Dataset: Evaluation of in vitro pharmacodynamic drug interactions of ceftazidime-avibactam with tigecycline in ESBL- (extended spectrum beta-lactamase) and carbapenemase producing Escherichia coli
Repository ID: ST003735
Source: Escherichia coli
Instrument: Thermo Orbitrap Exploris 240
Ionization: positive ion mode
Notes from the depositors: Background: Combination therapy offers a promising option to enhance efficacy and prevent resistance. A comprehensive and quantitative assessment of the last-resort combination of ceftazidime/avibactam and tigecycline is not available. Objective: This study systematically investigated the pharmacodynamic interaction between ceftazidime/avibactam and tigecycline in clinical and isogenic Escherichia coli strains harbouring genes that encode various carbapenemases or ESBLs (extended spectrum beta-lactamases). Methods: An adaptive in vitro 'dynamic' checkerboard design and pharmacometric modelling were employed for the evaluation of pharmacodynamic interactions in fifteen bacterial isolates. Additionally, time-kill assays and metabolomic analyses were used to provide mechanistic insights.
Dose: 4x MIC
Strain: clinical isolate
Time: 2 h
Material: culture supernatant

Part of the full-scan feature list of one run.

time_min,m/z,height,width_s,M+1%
0.72,420.259,6.3e5,6,-
0.72,570.457,6.0e5,6,-
0.72,443.227,5.9e5,6,-
0.72,614.483,5.8e5,5,-
0.72,387.201,5.7e5,5,-
0.74,269.138,6.6e6,5,16
0.74,680.479,6.3e6,9,42
0.74,241.143,3.8e6,6,13
0.74,301.164,2.7e6,6,19
0.74,468.389,2.1e6,6,24
0.74,556.441,1.9e6,6,35
0.74,318.191,1.8e6,6,19
0.74,424.363,1.8e6,6,31
0.74,257.138,1.8e6,6,13
0.74,512.415,1.8e6,6,32
0.74,255.123,1.6e6,5,-
0.74,600.468,1.5e6,5,32
0.74,305.174,1.4e6,6,20
0.74,610.183,1.3e6,8,40
0.74,504.323,1.2e6,6,34
0.74,229.143,1.1e6,6,-
0.74,644.494,1.1e6,6,36
0.74,380.337,9.4e5,6,18
0.74,209.117,9.1e5,6,-
0.74,558.421,8.6e5,6,-
0.74,688.520,8.4e5,6,33
0.74,163.075,8.0e5,6,-
0.74,181.122,8.0e5,6,-
0.74,227.128,8.0e5,6,-
0.74,195.101,7.8e5,5,-
0.74,543.279,7.5e5,8,39
0.74,306.191,7.2e5,6,-
0.74,363.310,7.0e5,6,-
0.74,169.122,6.3e5,7,-
0.74,540.447,6.1e5,6,36
0.74,732.546,5.9e5,6,43
0.75,415.211,5.2e6,6,26
0.75,536.165,3.3e6,7,35
0.75,432.238,1.6e6,6,-
0.75,500.379,1.1e6,6,-
0.75,291.123,8.3e5,6,-
0.75,776.231,6.1e5,9,-
0.75,777.232,5.9e5,8,53
0.75,703.213,5.8e5,8,65
0.77,338.342,4.1e6,8,23
0.77,387.193,3.4e6,6,24
0.77,326.378,2.4e6,6,26
0.77,268.227,1.9e6,6,17
0.77,228.196,1.3e6,9,-
0.77,334.235,1.0e6,5,-
0.77,130.050,8.8e5,17,-
0.77,442.337,8.1e5,5,-
0.77,280.263,7.8e5,6,-
0.77,336.251,7.5e5,6,-
0.77,322.158,7.4e5,6,-
0.78,312.253,2.6e6,7,15
0.78,298.274,1.4e6,6,24
0.78,366.225,1.0e6,6,-
0.78,252.232,9.8e5,6,18
0.78,316.284,9.4e5,5,-
0.78,472.301,7.1e5,6,-
0.80,294.243,4.7e6,6,20
0.80,344.243,3.1e6,6,19
0.80,310.238,2.7e6,7,21
0.80,299.233,2.6e6,4,14
0.80,292.227,2.1e6,6,20
0.80,278.248,1.8e6,4,17
0.80,313.248,1.7e6,5,-
0.80,347.233,1.5e6,5,25
0.80,314.269,1.4e6,6,21
0.80,343.211,1.1e6,4,-
0.80,350.230,1.1e6,5,-
0.80,298.347,1.0e6,5,-
0.80,325.201,8.9e5,4,-
0.80,380.254,8.7e5,4,-
0.80,276.232,7.2e5,5,-
0.80,326.232,7.2e5,5,-
0.80,373.233,7.2e5,4,-
0.80,309.227,7.0e5,4,-
0.80,418.270,6.6e5,5,-
0.80,266.211,6.6e5,5,-
0.80,277.216,5.8e5,6,-
0.81,340.223,7.2e6,5,16
0.81,304.300,4.3e6,6,-
0.81,330.264,2.5e6,3,-
0.81,327.191,2.0e6,6,-
0.81,328.248,1.9e6,4,19
0.81,333.217,1.8e6,6,-
0.81,308.222,1.1e6,5,-
0.81,226.180,1.1e6,8,-
0.81,360.238,1.1e6,4,-
0.81,341.207,1.1e6,4,-
0.81,200.164,1.0e6,4,-
0.81,270.243,8.9e5,4,-
0.81,172.133,8.9e5,4,-
0.81,279.232,6.2e5,5,-
0.81,244.191,5.8e5,4,-
0.83,356.254,6.1e6,3,-
0.83,305.186,4.5e6,3,-
0.83,354.239,3.4e6,4,20
0.83,158.117,3.2e6,6,-
0.83,297.217,3.0e6,5,-
0.83,261.160,2.5e6,4,-
0.83,325.176,2.4e6,4,-
0.83,315.228,2.4e6,5,-
0.83,358.368,2.2e6,3,-
0.83,301.212,2.0e6,3,-
0.83,331.201,1.9e6,4,-
0.83,402.238,1.5e6,4,-
0.83,181.133,1.3e6,4,-
0.83,420.249,1.1e6,4,-
0.83,444.270,8.1e5,4,-
0.83,718.537,6.9e5,5,-
0.84,471.245,6.2e6,3,-
0.84,213.160,4.5e6,5,-
0.84,489.307,3.9e6,4,-
0.84,344.228,3.4e6,4,-
0.84,392.254,3.4e6,4,-
0.84,246.243,3.2e6,4,-
0.84,388.254,3.0e6,3,-
0.84,432.280,2.9e6,3,-
0.84,476.306,2.2e6,3,-
0.84,505.302,2.1e6,3,-
0.84,473.276,2.1e6,4,-
0.84,385.197,1.8e6,3,-
0.84,520.332,1.7e6,3,-
0.84,481.262,1.6e6,4,-
0.84,230.248,1.5e6,3,-
0.84,552.375,1.5e6,6,-
0.84,324.192,1.4e6,11,-
0.84,291.170,1.2e6,14,-
0.84,344.217,1.0e6,11,-
0.84,425.276,9.9e5,4,-
0.84,358.234,9.7e5,4,-
0.84,402.223,8.9e5,4,-
0.84,386.229,8.3e5,5,-
0.84,287.196,8.0e5,7,-
0.84,359.181,7.7e5,5,-
0.84,541.261,6.9e5,4,-
0.84,569.315,6.7e5,4,-
0.86,245.128,7.0e6,8,17
0.86,343.205,6.6e6,11,10
0.86,257.186,4.3e6,10,14
0.86,369.165,2.2e6,7,13
0.86,274.274,2.0e6,4,-
0.86,498.303,1.3e6,4,-
0.86,429.271,1.2e6,8,-
0.86,390.202,1.0e6,10,-
0.86,553.801,8.5e5,6,89
0.86,409.184,8.3e5,7,-
0.86,497.235,8.2e5,4,-
0.86,365.157,8.0e5,7,-
0.86,612.335,7.1e5,5,51
0.86,170.117,6.5e5,16,-
0.86,879.456,6.4e5,4,-
0.87,489.237,1.3e6,11,-
0.87,511.287,9.5e5,6,-
0.90,303.214,1.4e6,7,-
0.90,376.255,1.2e6,6,-
0.90,527.282,1.1e6,8,-
0.92,497.271,3.0e6,7,23
0.92,411.260,2.1e6,12,21
0.92,374.228,2.0e6,17,-
0.92,261.127,9.6e5,12,-
0.92,586.286,9.3e5,6,-
0.92,433.242,7.5e5,6,-
0.92,179.154,7.2e5,9,-
0.92,403.150,6.5e5,11,-
0.92,657.417,5.9e5,10,-
0.94,415.255,3.5e6,12,20
0.94,270.192,2.2e6,10,-
0.94,479.263,1.7e6,8,24
0.94,213.123,1.4e6,19,-
0.94,364.184,1.1e6,6,-
0.94,519.254,6.5e5,7,-
0.95,332.218,4.9e6,18,-
0.95,255.170,4.2e6,7,12
0.95,191.154,3.3e6,10,14
0.95,463.289,3.0e6,7,22
0.95,227.139,2.9e6,14,-
0.95,479.297,2.2e6,13,24
0.95,371.229,1.6e6,14,-
0.95,321.181,1.3e6,8,18
0.95,440.250,1.1e6,8,-
0.95,328.187,9.6e5,8,-
0.95,355.150,7.7e5,8,-
0.95,378.213,7.0e5,18,-
0.95,177.138,6.2e5,14,-
0.95,380.158,6.2e5,6,-
0.97,243.134,5.2e6,6,12
0.97,376.186,3.7e6,6,17
0.97,485.260,2.9e6,4,-
0.97,584.328,2.3e6,5,-
0.97,259.165,1.9e6,7,-
0.97,261.123,1.8e6,17,-
0.97,340.186,1.5e6,7,-
0.97,178.068,1.1e6,7,-
0.97,360.158,9.9e5,7,-
0.97,449.273,9.6e5,10,-
0.97,360.192,9.3e5,19,-
